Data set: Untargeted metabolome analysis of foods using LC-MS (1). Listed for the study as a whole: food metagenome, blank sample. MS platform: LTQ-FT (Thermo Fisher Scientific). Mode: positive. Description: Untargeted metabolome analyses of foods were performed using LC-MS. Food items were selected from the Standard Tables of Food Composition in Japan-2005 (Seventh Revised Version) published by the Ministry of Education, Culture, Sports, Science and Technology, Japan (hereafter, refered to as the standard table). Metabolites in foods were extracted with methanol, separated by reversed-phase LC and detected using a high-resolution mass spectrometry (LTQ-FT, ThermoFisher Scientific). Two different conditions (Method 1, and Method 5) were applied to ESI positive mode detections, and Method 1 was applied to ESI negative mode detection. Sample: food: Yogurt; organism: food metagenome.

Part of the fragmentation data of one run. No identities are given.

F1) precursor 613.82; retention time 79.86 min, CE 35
m/z  RA
339.401  218
387.307  200
438.450  296
440.889  402
483.332  226
504.203  216
546.810  344
578.335  685
595.456  472
596.359  999

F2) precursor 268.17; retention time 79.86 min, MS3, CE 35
m/z  RA
184.210  17
212.107  999
252.205  63

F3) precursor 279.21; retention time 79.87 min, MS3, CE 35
m/z  RA
150.972  259
166.903  201
173.088  310
177.308  194
221.210  512
233.086  326
237.151  290
243.440  216
261.324  999
277.534  280

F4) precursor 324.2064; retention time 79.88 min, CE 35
m/z  RA
212.111  21
268.174  999
306.005  11

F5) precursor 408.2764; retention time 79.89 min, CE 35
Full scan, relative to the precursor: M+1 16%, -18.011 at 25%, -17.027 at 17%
m/z  RA
177.158  99
255.011  160
311.744  160
323.224  527
338.786  99
341.135  442
355.335  133
373.332  235
390.362  999
391.187  329

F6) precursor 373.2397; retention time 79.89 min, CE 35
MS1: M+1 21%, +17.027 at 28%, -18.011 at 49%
m/z  RA
214.911  123
270.794  67
279.281  213
281.094  208
283.327  195
305.959  56
311.263  61
337.301  79
355.216  999
356.331  76

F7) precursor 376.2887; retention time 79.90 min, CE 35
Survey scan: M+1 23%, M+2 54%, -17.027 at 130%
m/z  RA
144.855  211
266.147  214
279.343  207
288.869  184
329.205  244
342.931  273
347.332  168
349.845  176
360.195  999
361.192  556

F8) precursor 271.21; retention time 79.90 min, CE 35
m/z  RA
123.159  21
128.928  32
143.091  55
155.069  21
156.883  40
171.063  67
193.150  98
211.147  20
235.071  31
253.221  999

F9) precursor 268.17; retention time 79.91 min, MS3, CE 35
m/z  RA
212.061  999
252.110  43

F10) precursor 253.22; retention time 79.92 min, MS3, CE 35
m/z  RA
114.921  187
129.084  188
142.904  139
157.057  224
169.065  126
171.088  152
183.056  339
211.217  247
225.029  680
235.172  999

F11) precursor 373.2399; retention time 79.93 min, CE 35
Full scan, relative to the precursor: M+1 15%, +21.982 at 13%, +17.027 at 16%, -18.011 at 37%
m/z  RA
154.973  44
273.156  70
279.329  380
283.247  333
296.830  104
327.240  92
331.036  45
337.388  96
355.245  999
358.126  46

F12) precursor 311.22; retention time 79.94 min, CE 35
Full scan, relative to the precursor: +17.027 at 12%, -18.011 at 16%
m/z  RA
173.064  34
195.225  30
199.081  27
223.195  36
224.999  60
251.251  35
252.996  60
275.244  155
293.150  999
294.103  25

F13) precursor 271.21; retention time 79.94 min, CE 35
m/z  RA
142.985  37
146.882  22
154.987  56
156.987  36
171.047  26
193.116  67
197.143  22
225.118  38
235.228  36
253.158  999

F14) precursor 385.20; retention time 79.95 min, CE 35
m/z  RA
211.167  113
236.200  114
297.253  250
306.160  204
311.043  120
321.041  141
339.159  171
366.378  711
367.220  999
368.059  169

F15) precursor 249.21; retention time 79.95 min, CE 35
m/z  RA
114.925  252
116.923  80
125.981  44
137.117  32
173.003  999
174.796  65
189.238  26
213.048  42
228.738  54
230.992  168

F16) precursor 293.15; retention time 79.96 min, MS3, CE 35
m/z  RA
139.168  77
189.232  56
197.111  178
209.254  80
223.266  57
233.180  54
235.136  149
247.247  60
251.333  72
275.214  999

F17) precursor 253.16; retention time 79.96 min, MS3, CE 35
m/z  RA
115.072  194
129.083  757
143.208  362
155.062  329
170.932  169
179.376  189
183.071  453
211.255  378
225.020  653
235.216  999

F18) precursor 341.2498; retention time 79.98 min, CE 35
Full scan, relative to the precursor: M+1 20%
m/z  RA
135.109  17
147.028  20
149.053  17
183.049  18
217.100  16
231.252  15
247.249  48
299.311  18
305.239  27
323.369  999

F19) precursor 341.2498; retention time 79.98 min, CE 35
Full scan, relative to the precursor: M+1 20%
m/z  RA
151.024  12
294.323  17
307.296  45
325.254  999
326.018  17

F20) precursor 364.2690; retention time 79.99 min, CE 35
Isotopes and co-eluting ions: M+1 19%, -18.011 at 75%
m/z  RA
147.013  129
183.221  79
213.129  87
304.140  71
305.097  999
323.195  113
328.406  119
329.146  70
346.249  670
347.282  730

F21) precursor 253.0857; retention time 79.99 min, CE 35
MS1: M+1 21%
m/z  RA
140.972  77
150.999  679
179.104  81
197.147  282
207.182  90
211.083  60
217.215  229
235.090  999
238.095  130
239.070  75

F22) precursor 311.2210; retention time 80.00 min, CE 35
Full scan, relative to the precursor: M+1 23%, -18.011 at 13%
m/z  RA
181.050  19
194.961  23
201.001  20
211.066  20
239.238  22
251.242  19
253.163  46
267.123  21
275.340  120
293.135  999

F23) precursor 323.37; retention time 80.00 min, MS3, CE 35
m/z  RA
149.185  201
163.200  170
168.986  223
171.074  156
183.046  252
223.013  147
227.121  158
245.412  538
247.170  305
305.319  999

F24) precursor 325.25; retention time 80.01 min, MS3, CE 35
m/z  RA
143.079  67
169.061  67
170.931  64
172.970  60
185.086  73
211.131  112
225.179  66
247.297  231
249.324  67
307.171  999

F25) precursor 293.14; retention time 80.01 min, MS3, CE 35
m/z  RA
134.927  88
141.083  97
183.174  110
195.207  146
217.173  87
235.199  240
237.217  109
257.390  202
265.365  89
275.319  999

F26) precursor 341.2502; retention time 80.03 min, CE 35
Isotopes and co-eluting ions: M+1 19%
m/z  RA
121.067  18
134.899  14
161.094  14
231.116  15
245.308  12
247.302  37
259.201  16
299.216  15
305.245  24
323.259  999

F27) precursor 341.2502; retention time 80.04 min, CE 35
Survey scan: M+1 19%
m/z  RA
247.070  12
307.216  44
325.268  999

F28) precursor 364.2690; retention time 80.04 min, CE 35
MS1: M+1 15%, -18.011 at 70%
m/z  RA
122.994  143
135.040  93
203.129  109
235.002  170
237.189  154
277.339  157
305.203  710
329.094  171
346.259  277
347.146  999

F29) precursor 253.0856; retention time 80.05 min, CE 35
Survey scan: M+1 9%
m/z  RA
134.912  108
150.957  999
195.099  94
197.147  304
207.181  178
210.786  240
225.170  142
235.210  762
238.154  129
243.755  156

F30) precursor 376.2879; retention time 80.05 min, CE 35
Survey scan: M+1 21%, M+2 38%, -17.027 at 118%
m/z  RA
122.953  67
136.919  88
150.835  283
168.999  80
265.030  200
309.065  71
327.299  147
341.303  854
344.898  131
359.299  999

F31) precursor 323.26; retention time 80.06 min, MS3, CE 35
m/z  RA
121.017  156
169.219  169
183.068  207
188.908  124
199.029  117
245.186  364
247.275  266
267.224  149
287.288  135
305.303  999

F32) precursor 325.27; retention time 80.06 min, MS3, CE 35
m/z  RA
95.011  59
104.555  58
135.057  55
170.914  95
182.905  86
184.982  84
209.093  64
225.191  112
247.219  251
307.311  999

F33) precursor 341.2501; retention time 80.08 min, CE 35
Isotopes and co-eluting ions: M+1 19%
m/z  RA
147.073  21
182.970  13
245.147  22
247.278  30
263.133  15
277.031  10
283.141  16
299.297  17
305.316  21
323.307  999

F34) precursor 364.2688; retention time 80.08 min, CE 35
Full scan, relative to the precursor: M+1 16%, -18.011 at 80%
m/z  RA
160.947  187
256.995  187
299.065  139
305.143  862
315.255  145
320.204  135
329.015  158
345.830  689
346.902  999
354.796  173

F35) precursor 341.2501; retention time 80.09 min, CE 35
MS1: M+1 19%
m/z  RA
294.191  18
307.265  32
325.214  999

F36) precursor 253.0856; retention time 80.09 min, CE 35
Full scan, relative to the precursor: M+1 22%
m/z  RA
109.091  108
129.011  241
133.129  164
149.043  229
150.994  896
152.001  114
195.225  755
217.125  149
225.192  175
235.240  999

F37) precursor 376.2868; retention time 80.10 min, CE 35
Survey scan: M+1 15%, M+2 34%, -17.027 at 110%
m/z  RA
150.982  101
222.859  115
260.231  113
297.197  146
326.976  155
331.004  115
341.376  999
345.296  416
358.202  347
358.990  564

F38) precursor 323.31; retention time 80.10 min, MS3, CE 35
m/z  RA
168.982  126
183.136  371
197.030  135
199.281  102
245.367  419
247.152  413
267.130  156
281.432  114
287.348  163
305.264  999

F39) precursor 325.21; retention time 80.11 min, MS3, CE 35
m/z  RA
108.981  84
145.112  102
169.149  80
185.074  75
196.985  63
211.018  123
225.225  54
247.247  280
297.251  101
307.408  999

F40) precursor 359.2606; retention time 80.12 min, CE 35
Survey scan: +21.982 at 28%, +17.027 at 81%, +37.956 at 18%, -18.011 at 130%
m/z  RA
187.110  26
247.248  47
251.209  103
265.312  85
313.369  33
315.339  32
323.360  58
328.214  32
341.233  999
341.993  20

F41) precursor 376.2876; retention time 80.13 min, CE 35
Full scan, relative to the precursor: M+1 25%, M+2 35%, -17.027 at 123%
m/z  RA
109.075  130
206.887  133
211.115  259
326.782  100
327.397  120
330.251  111
341.374  999
344.870  164
358.298  518
359.096  540

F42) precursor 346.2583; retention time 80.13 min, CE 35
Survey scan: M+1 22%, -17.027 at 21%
m/z  RA
213.131  127
235.102  144
253.156  198
269.195  123
271.099  122
275.104  221
293.350  208
310.928  322
328.274  999
329.254  239

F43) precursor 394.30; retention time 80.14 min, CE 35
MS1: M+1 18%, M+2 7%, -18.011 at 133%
m/z  RA
168.106  155
193.861  278
235.205  139
257.207  229
336.728  196
341.274  799
345.163  212
353.152  192
376.287  708
377.459  999

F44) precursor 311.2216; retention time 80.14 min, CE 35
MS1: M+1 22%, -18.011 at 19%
m/z  RA
182.956  25
237.092  20
239.197  23
241.252  21
251.272  21
253.126  107
275.201  121
279.121  23
283.132  35
293.243  999

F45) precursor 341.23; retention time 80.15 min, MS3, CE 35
m/z  RA
93.115  876
186.846  166
247.423  288
251.039  144
299.271  999
323.488  660

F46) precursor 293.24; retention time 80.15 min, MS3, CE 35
m/z  RA
135.136  110
150.911  105
164.647  72
172.937  73
174.988  91
233.043  66
235.273  387
251.180  136
267.926  59
275.202  999

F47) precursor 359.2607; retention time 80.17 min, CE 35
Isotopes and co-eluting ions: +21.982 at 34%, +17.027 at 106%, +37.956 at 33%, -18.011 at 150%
m/z  RA
203.188  30
247.184  38
251.203  176
265.303  70
267.127  19
295.278  12
315.266  35
323.383  46
328.183  24
341.235  999

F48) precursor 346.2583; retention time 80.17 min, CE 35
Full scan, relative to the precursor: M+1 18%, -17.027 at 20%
m/z  RA
176.943  171
275.131  135
293.334  999
295.153  244
296.973  432
300.368  158
306.680  195
310.993  280
315.094  167
328.827  614

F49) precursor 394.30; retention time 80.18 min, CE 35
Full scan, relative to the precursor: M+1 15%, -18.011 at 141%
m/z  RA
266.293  174
276.144  201
341.299  785
345.321  303
348.178  118
353.171  435
359.346  144
366.416  95
376.347  999
377.317  657

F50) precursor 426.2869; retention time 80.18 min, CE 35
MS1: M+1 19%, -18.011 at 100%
m/z  RA
185.054  188
238.166  193
332.330  163
362.061  296
379.187  246
385.164  261
390.286  210
391.181  142
397.266  229
408.195  999

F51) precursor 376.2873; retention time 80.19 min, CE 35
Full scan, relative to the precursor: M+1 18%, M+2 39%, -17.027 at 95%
m/z  RA
139.026  160
169.078  99
181.181  99
288.898  316
315.085  124
325.320  108
343.045  393
351.318  138
360.291  999
361.154  665

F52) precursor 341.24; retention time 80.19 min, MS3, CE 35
m/z  RA
139.120  59
191.486  73
211.247  85
229.234  65
233.093  268
247.536  109
249.466  61
251.478  96
284.970  137
323.379  999

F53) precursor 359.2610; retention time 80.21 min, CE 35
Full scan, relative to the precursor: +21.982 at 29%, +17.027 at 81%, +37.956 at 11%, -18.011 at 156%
m/z  RA
121.010  10
212.965  16
225.242  34
229.130  28
251.126  182
265.145  43
341.234  999

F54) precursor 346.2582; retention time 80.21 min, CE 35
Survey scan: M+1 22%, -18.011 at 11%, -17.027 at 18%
m/z  RA
239.204  300
241.188  182
250.958  170
264.873  170
275.295  177
279.242  176
292.852  183
310.893  473
328.305  999
329.155  249

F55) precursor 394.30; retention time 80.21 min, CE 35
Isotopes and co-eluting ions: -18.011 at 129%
m/z  RA
239.006  155
263.023  195
323.352  373
338.136  179
341.195  322
348.216  152
359.061  559
376.068  999
377.367  322
379.946  318

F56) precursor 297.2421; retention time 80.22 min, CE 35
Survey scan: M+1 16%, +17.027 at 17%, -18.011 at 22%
m/z  RA
168.913  20
197.164  37
221.244  32
237.218  45
243.270  20
251.138  57
255.296  27
261.154  50
269.280  21
279.209  999

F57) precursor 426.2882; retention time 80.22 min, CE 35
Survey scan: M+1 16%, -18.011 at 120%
m/z  RA
226.827  107
314.290  149
367.286  207
368.297  440
391.370  196
403.913  154
407.794  999
408.433  816
409.420  103
411.682  100

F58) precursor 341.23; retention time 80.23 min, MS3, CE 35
m/z  RA
120.892  68
135.174  117
149.180  72
161.109  59
173.080  210
187.047  63
233.526  203
247.438  78
251.359  254
323.318  999

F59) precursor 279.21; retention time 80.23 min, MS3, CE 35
m/z  RA
131.020  87
135.038  72
139.079  84
165.187  65
174.931  84
199.236  67
221.117  243
237.406  96
243.145  445
261.301  999

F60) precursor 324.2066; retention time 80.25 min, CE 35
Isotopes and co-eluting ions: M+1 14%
m/z  RA
212.252  29
268.163  999
306.148  12

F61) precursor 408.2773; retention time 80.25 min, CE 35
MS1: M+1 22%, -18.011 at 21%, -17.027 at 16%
m/z  RA
199.219  315
221.100  369
261.248  273
281.300  307
323.242  733
341.372  383
362.333  383
372.938  308
389.892  689
390.829  999

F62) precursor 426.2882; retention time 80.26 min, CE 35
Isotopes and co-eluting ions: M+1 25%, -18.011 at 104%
m/z  RA
202.998  169
248.156  484
314.204  324
339.676  110
364.115  187
368.454  373
377.175  269
379.882  128
407.374  972
408.295  999

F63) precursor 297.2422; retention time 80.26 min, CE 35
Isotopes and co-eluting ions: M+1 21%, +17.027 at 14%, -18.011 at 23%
m/z  RA
111.035  27
139.155  30
140.857  31
219.186  32
221.075  29
239.163  63
243.004  48
250.951  31
279.193  999
288.332  43

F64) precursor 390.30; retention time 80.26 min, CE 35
m/z  RA
146.913  10
169.178  17
297.357  13
312.890  11
323.272  26
341.359  999
355.375  56
358.944  85
372.041  20
373.105  30

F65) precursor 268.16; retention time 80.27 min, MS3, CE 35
m/z  RA
166.123  10
184.019  13
212.128  999
252.236  57

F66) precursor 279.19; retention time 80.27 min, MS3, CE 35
m/z  RA
159.060  137
161.294  142
165.236  169
169.086  295
173.301  227
183.140  999
221.234  667
237.121  742
243.206  500
261.235  469

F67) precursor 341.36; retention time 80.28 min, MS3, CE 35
m/z  RA
108.905  17
161.116  41
165.124  19
173.150  15
231.201  77
245.350  30
247.329  43
323.352  999

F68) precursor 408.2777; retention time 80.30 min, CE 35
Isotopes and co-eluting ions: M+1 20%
m/z  RA
175.036  183
198.943  312
206.993  154
285.327  248
341.341  541
362.129  268
366.906  126
372.297  218
390.367  999
391.112  152

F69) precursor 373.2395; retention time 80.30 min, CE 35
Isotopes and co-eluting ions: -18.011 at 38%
m/z  RA
203.143  146
215.009  151
279.216  656
281.284  161
283.309  150
337.215  172
338.409  206
342.290  119
355.322  999
356.178  140

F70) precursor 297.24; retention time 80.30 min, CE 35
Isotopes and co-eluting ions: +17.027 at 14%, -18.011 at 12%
m/z  RA
108.911  21
139.145  21
153.122  20
197.109  55
225.036  28
239.081  80
257.092  30
261.264  52
279.225  999
281.207  21

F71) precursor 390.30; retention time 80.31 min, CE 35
m/z  RA
193.093  27
271.213  32
274.102  17
334.142  13
341.280  999
355.322  50
358.954  135
363.411  25
373.129  60
380.928  16

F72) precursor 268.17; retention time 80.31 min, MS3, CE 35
m/z  RA
120.032  11
120.983  20
212.140  999
251.898  35
252.505  16

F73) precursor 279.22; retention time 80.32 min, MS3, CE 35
m/z  RA
134.940  319
137.222  198
161.225  223
169.104  204
189.319  351
203.139  189
221.052  750
237.213  221
243.398  999
261.268  637

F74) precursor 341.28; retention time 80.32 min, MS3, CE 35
m/z  RA
107.162  13
120.877  15
146.769  22
217.087  12
219.138  11
235.197  17
247.264  21
295.539  13
305.472  18
323.333  999

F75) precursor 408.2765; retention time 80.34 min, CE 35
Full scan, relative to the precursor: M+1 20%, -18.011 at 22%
m/z  RA
137.017  203
323.103  457
330.302  116
337.077  151
341.414  999
358.164  424
359.021  274
389.322  277
390.295  957
390.997  763

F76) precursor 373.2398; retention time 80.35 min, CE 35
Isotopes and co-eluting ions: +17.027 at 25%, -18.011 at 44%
m/z  RA
243.112  90
261.317  95
265.258  108
279.246  303
281.118  170
283.307  136
337.270  99
342.142  119
351.822  91
355.308  999

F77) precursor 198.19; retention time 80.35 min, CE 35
m/z  RA
68.910  313
82.952  659
92.987  365
97.048  999
106.948  575
110.901  522
113.904  438
120.910  406
125.115  366
179.953  315

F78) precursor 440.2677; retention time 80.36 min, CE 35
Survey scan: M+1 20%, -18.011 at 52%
m/z  RA
137.136  314
150.826  197
169.085  168
192.954  206
231.217  177
346.024  999
364.205  914
377.143  412
405.164  167
422.153  832

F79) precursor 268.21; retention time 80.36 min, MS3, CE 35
m/z  RA
184.177  12
212.169  999
252.156  46

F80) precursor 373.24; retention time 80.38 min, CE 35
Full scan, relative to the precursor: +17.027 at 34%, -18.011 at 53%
m/z  RA
173.037  124
187.210  97
211.061  74
225.219  71
265.241  159
281.127  167
337.343  248
355.197  999
356.068  74
363.677  82

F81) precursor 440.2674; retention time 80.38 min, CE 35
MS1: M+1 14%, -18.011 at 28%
m/z  RA
161.046  131
252.231  177
285.287  299
311.316  121
380.214  123
383.337  156
405.146  129
412.405  189
421.925  999
423.488  394

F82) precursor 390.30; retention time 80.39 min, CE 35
m/z  RA
279.093  10
323.290  11
341.342  999
355.226  58
359.122  135
372.290  32
372.965  20

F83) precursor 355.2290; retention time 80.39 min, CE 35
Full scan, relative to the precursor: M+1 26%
m/z  RA
225.125  28
261.146  32
295.104  27
297.210  29
313.006  80
313.907  408
327.056  30
330.889  62
337.211  999
338.182  47

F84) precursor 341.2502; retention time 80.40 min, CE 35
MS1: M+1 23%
m/z  RA
121.075  23
123.141  16
147.028  23
217.220  17
247.227  17
293.158  130
299.358  33
311.241  76
323.300  199
324.343  999

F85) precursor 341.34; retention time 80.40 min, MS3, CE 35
m/z  RA
123.114  110
128.885  28
175.023  36
216.927  30
240.989  67
247.075  65
249.160  57
255.269  114
305.604  62
323.325  999

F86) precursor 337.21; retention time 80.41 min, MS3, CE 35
m/z  RA
109.963  130
118.929  273
183.146  500
203.318  401
209.135  174
220.968  171
249.067  604
257.482  204
301.199  236
319.362  999

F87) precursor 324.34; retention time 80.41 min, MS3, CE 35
m/z  RA
104.836  475
124.667  462
135.227  498
180.651  400
246.027  525
248.249  466
268.265  356
288.300  332
304.467  264
306.302  999

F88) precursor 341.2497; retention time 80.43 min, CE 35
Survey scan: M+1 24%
m/z  RA
123.092  17
135.019  25
187.165  19
189.131  34
211.131  19
214.856  13
247.283  33
271.190  18
281.081  15
323.296  999

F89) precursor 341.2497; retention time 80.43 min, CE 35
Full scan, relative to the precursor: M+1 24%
m/z  RA
137.178  12
211.218  10
247.231  12
269.196  10
293.205  11
296.955  11
307.273  39
325.233  999

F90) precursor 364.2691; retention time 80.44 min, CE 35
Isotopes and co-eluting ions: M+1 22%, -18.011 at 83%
m/z  RA
113.039  328
253.294  362
279.250  294
305.170  746
315.208  440
327.289  357
329.016  313
335.107  338
346.391  999
347.147  591

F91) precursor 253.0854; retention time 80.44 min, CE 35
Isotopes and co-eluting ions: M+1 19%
m/z  RA
129.129  139
147.129  105
150.983  803
153.100  110
179.168  141
194.988  159
211.146  149
217.236  333
235.266  999
238.098  244

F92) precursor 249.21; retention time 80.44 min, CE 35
m/z  RA
93.115  29
94.922  25
136.918  38
149.055  20
165.148  51
172.961  999
174.827  66
179.230  21
205.203  24
240.044  15

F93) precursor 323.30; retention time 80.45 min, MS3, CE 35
m/z  RA
121.036  181
134.887  210
149.174  192
169.051  180
183.119  220
217.119  210
245.247  258
247.260  386
287.375  179
305.317  999

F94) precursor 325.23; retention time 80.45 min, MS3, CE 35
m/z  RA
134.980  44
143.122  40
151.279  81
159.067  86
171.084  55
185.050  111
199.203  58
222.905  55
247.311  98
307.309  999

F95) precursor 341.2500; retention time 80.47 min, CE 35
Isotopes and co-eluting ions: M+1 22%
m/z  RA
135.010  21
163.040  28
189.165  13
217.160  12
247.193  46
299.197  19
323.230  999

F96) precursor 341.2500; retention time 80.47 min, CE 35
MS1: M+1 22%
m/z  RA
172.970  11
307.282  29
325.292  999

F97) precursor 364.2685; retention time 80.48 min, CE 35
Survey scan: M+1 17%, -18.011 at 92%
m/z  RA
109.150  207
127.031  180
135.001  135
203.166  254
218.980  234
282.238  172
305.325  453
330.001  157
346.016  999
346.878  813

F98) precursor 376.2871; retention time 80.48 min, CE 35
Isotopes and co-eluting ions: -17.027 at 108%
m/z  RA
153.006  184
169.128  164
183.049  158
295.336  133
327.208  778
332.999  148
341.268  999
358.210  548
359.114  531
359.884  108

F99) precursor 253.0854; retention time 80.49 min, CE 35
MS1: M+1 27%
m/z  RA
151.070  999
175.034  115
176.810  113
193.242  98
217.137  260
225.020  249
232.042  154
235.208  756
238.131  266
243.794  120

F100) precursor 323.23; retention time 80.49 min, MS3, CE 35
m/z  RA
149.358  207
157.190  159
162.982  188
183.042  274
197.081  265
245.032  248
247.495  362
267.447  146
281.236  165
305.350  999
